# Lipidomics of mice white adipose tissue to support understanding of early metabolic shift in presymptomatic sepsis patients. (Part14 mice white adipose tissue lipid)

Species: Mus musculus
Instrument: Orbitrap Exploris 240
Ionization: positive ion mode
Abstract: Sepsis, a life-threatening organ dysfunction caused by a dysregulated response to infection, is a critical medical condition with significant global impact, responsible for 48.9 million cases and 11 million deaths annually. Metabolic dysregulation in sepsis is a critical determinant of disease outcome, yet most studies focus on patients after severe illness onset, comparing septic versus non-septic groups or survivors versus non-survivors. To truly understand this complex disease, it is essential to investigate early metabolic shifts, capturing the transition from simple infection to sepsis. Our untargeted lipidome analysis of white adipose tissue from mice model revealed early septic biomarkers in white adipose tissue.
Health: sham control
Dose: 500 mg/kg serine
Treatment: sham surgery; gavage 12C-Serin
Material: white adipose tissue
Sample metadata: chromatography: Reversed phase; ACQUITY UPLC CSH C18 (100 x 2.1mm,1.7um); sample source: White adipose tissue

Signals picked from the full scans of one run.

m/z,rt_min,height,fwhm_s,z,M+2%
835.678,15.69,3.2e5,5,-,-
851.654,15.69,2.1e5,3,1,-
1187.395,15.69,1.7e5,3,1,67
1186.393,15.71,1.3e5,3,-,-
740.676,15.74,4.5e5,10,1,-
778.611,15.74,2.6e5,3,2,-
745.629,15.74,2.3e5,5,1,-
766.692,15.75,6.3e5,5,1,-
1304.439,15.75,4.9e5,3,1,-
771.647,15.75,3.1e5,4,1,-
226.952,15.75,3.0e5,64,-,-
685.436,15.75,1.7e5,9,-,-
787.621,15.75,1.6e5,3,-,-
797.740,15.75,1.5e5,7,-,-
856.739,15.76,1.0e6,8,1,-
861.695,15.76,5.3e5,8,1,18
877.668,15.76,3.3e5,7,1,-
822.753,15.76,2.7e5,6,1,-
882.754,15.77,1.1e6,5,1,-
887.710,15.77,5.9e5,4,1,-
903.683,15.77,3.9e5,4,1,-
813.637,15.78,7.6e5,5,1,25
834.754,15.78,6.6e5,5,1,-
797.663,15.79,1.6e6,5,1,13
796.740,15.79,2.1e5,10,-,-
1138.810,15.79,2.1e5,4,2,-
941.699,15.81,1.7e6,4,1,-
946.786,15.81,1.5e6,5,-,-
951.744,15.81,5.1e5,5,-,-
1002.848,15.81,4.6e5,4,1,34
967.715,15.81,4.0e5,3,1,36
988.833,15.81,2.7e5,5,-,-
859.752,15.81,2.6e5,5,-,-
1034.677,15.81,1.9e5,3,-,-
758.223,15.81,1.9e5,3,-,-
985.233,15.81,1.6e5,8,-,-
948.799,15.82,1.1e6,5,1,-
962.818,15.82,1.0e6,5,1,32
866.782,15.82,1.9e5,5,-,-
745.261,15.82,1.4e5,5,-,-
701.861,15.82,1.3e5,5,-,-
637.017,15.84,4.7e5,3,2,-
600.468,15.84,2.1e5,3,-,-
858.750,15.85,2.9e5,13,-,-
724.042,15.85,1.9e5,6,-,-
943.699,15.86,8.1e5,7,-,-
468.389,15.86,3.2e5,114,-,-
565.354,15.86,1.4e5,6,-,-
1277.355,15.87,8.1e5,3,1,75
885.767,15.87,6.7e5,10,-,-
933.670,15.87,4.2e5,4,1,-
1334.418,15.88,4.2e5,3,-,-
972.802,15.89,5.7e5,3,1,-
484.384,15.89,4.1e5,11,-,-
452.395,15.90,2.5e5,12,-,-
897.890,15.91,1.7e6,4,-,-
203.086,15.91,1.5e6,5,-,-
902.670,15.91,6.0e5,6,-,-
227.451,15.91,4.7e5,7,-,-
224.189,15.91,4.6e5,4,-,-
599.504,15.91,4.3e5,3,-,-
224.446,15.91,3.8e5,3,-,-
361.366,15.91,3.7e5,37,-,-
760.465,15.91,3.0e5,6,-,-
966.849,15.93,1.8e6,5,1,-
980.865,15.93,1.6e6,6,1,30
897.866,15.93,1.4e6,4,-,-
937.796,15.93,1.2e6,5,-,-
969.716,15.93,1.1e6,5,1,-
911.785,15.93,1.1e6,7,-,-
806.724,15.93,1.0e6,5,-,-
910.786,15.93,8.1e5,5,-,-
224.196,15.93,6.8e5,4,-,-
754.691,15.93,5.2e5,6,-,-
944.701,15.93,4.4e5,8,-,-
227.448,15.93,3.8e5,9,-,-
558.422,15.93,3.7e5,7,-,-
644.493,15.93,3.5e5,9,-,-
638.655,15.93,3.4e5,3,-,-
960.688,15.94,7.1e5,7,-,-
986.702,15.94,5.9e5,5,-,-
959.684,15.94,4.5e5,4,-,-
274.274,15.94,3.3e5,4,-,-
1379.460,15.95,5.4e5,3,-,-
743.678,15.96,1.4e6,9,-,-
976.832,15.96,1.3e6,4,1,-
925.727,15.96,1.1e6,4,-,-
989.845,15.96,8.6e5,3,1,-
962.818,15.96,8.4e5,3,1,-
1002.849,15.96,7.8e5,3,-,-
807.725,15.96,5.5e5,5,-,-
988.831,15.96,3.7e5,3,-,-
739.551,15.96,2.2e5,4,-,-
964.833,15.97,1.1e6,5,-,-
941.701,15.97,7.1e5,3,1,-
951.816,15.97,7.0e5,5,-,-
951.743,15.97,6.7e5,3,-,-
967.716,15.97,4.9e5,3,1,-
974.818,15.97,3.7e5,4,-,-
684.203,15.97,1.8e5,9,-,-
